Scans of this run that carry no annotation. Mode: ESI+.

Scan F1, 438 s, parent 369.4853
m/z 101.0583 intensiteit 0.18
m/z 103.0488 intensiteit 0.15
m/z 120.0806 intensiteit 1.00
m/z 151.0423 intensiteit 0.13
m/z 201.8632 intensiteit 0.13
m/z 267.0020 intensiteit 0.13
m/z 268.0014 intensiteit 0.14
m/z 300.1765 intensiteit 0.13
m/z 308.0423 intensiteit 0.14
m/z 320.0443 intensiteit 0.12

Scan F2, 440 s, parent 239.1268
m/z 95.0620 intensiteit 0.05
m/z 105.0329 intensiteit 1.00
m/z 106.0357 intensiteit 0.12
m/z 112.9547 intensiteit 0.13
m/z 113.9636 intensiteit 0.14
m/z 124.0167 intensiteit 0.05
m/z 128.9482 intensiteit 0.08
m/z 130.9651 intensiteit 0.13
m/z 163.0743 intensiteit 0.07
m/z 175.9538 intensiteit 0.05

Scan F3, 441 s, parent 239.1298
m/z 105.0332 intensiteit 1.00
m/z 106.0362 intensiteit 0.12
m/z 112.9543 intensiteit 0.10
m/z 113.9633 intensiteit 0.12
m/z 128.9508 intensiteit 0.06
m/z 130.9705 intensiteit 0.09
m/z 131.9764 intensiteit 0.05
m/z 163.0733 intensiteit 0.08
m/z 170.9165 intensiteit 0.05
m/z 209.0242 intensiteit 0.05

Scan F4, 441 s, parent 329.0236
m/z 105.0332 intensiteit 0.56
m/z 172.8605 intensiteit 0.58
m/z 190.8719 intensiteit 1.00
m/z 200.8677 intensiteit 0.48
m/z 201.8669 intensiteit 0.26
m/z 202.8693 intensiteit 0.18
m/z 207.8890 intensiteit 0.19
m/z 208.8829 intensiteit 0.26
m/z 218.8746 intensiteit 0.28
m/z 226.8914 intensiteit 0.17

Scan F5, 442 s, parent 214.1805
m/z 95.0862 intensiteit 0.13
m/z 108.9111 intensiteit 0.10
m/z 113.9619 intensiteit 0.10
m/z 131.9292 intensiteit 1.00
m/z 132.9324 intensiteit 0.10
m/z 133.9300 intensiteit 0.19
m/z 146.9156 intensiteit 0.09
m/z 149.9428 intensiteit 0.15
m/z 151.9343 intensiteit 0.09
m/z 180.0966 intensiteit 0.09

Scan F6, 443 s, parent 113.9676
m/z 97.0061 intensiteit 0.69
m/z 98.0043 intensiteit 0.79
m/z 100.9407 intensiteit 1.00
m/z 101.9404 intensiteit 0.56
m/z 102.9660 intensiteit 0.63
m/z 103.9478 intensiteit 0.76
m/z 109.9386 intensiteit 0.73

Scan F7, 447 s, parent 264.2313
m/z 119.0831 intensiteit 0.06
m/z 161.0928 intensiteit 0.07
m/z 161.1295 intensiteit 0.04
m/z 203.1422 intensiteit 0.46
m/z 204.1462 intensiteit 0.10
m/z 219.1739 intensiteit 1.00
m/z 220.1764 intensiteit 0.17

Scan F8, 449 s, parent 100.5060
m/z 97.9321 intensiteit 0.88
m/z 97.9484 intensiteit 0.93
m/z 98.9590 intensiteit 1.00

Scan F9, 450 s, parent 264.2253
m/z 107.0862 intensiteit 0.09
m/z 109.0633 intensiteit 0.07
m/z 110.0662 intensiteit 0.09
m/z 113.9631 intensiteit 0.18
m/z 121.1011 intensiteit 0.17
m/z 144.9127 intensiteit 0.07
m/z 203.1430 intensiteit 0.60
m/z 219.1719 intensiteit 1.00
m/z 220.1729 intensiteit 0.21
m/z 225.0481 intensiteit 0.08

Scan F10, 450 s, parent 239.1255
m/z 95.0479 intensiteit 0.12
m/z 95.0846 intensiteit 0.25
m/z 105.0334 intensiteit 1.00
m/z 106.0377 intensiteit 0.23
m/z 112.9556 intensiteit 0.44
m/z 113.9665 intensiteit 0.26
m/z 128.9533 intensiteit 0.28
m/z 130.9648 intensiteit 0.37
m/z 131.9732 intensiteit 0.13
m/z 148.9794 intensiteit 0.15

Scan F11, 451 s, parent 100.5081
m/z 95.9526 intensiteit 1.00
m/z 98.9630 intensiteit 0.39

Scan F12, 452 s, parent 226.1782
m/z 97.9680 intensiteit 1.00
m/z 98.9661 intensiteit 0.13
m/z 99.9673 intensiteit 0.12
m/z 113.9669 intensiteit 0.21
m/z 116.9706 intensiteit 0.37
m/z 117.9788 intensiteit 0.12
m/z 118.9640 intensiteit 0.13
m/z 126.9669 intensiteit 0.29
m/z 127.9747 intensiteit 0.20
m/z 128.9618 intensiteit 0.20

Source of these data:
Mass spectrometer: compact
Preparation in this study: Cultures grown on Cheese Curd Agar, extracted with acetonitrile, analysed by LC-MS/MS on a Bruker compact instrument.
Run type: medium control
Method: LC-MS/MS, Bruker compact
Extract: acetonitrile
Medium: Cheese Curd Agar
Study: 20200304 WT laeA P.solitum extracts
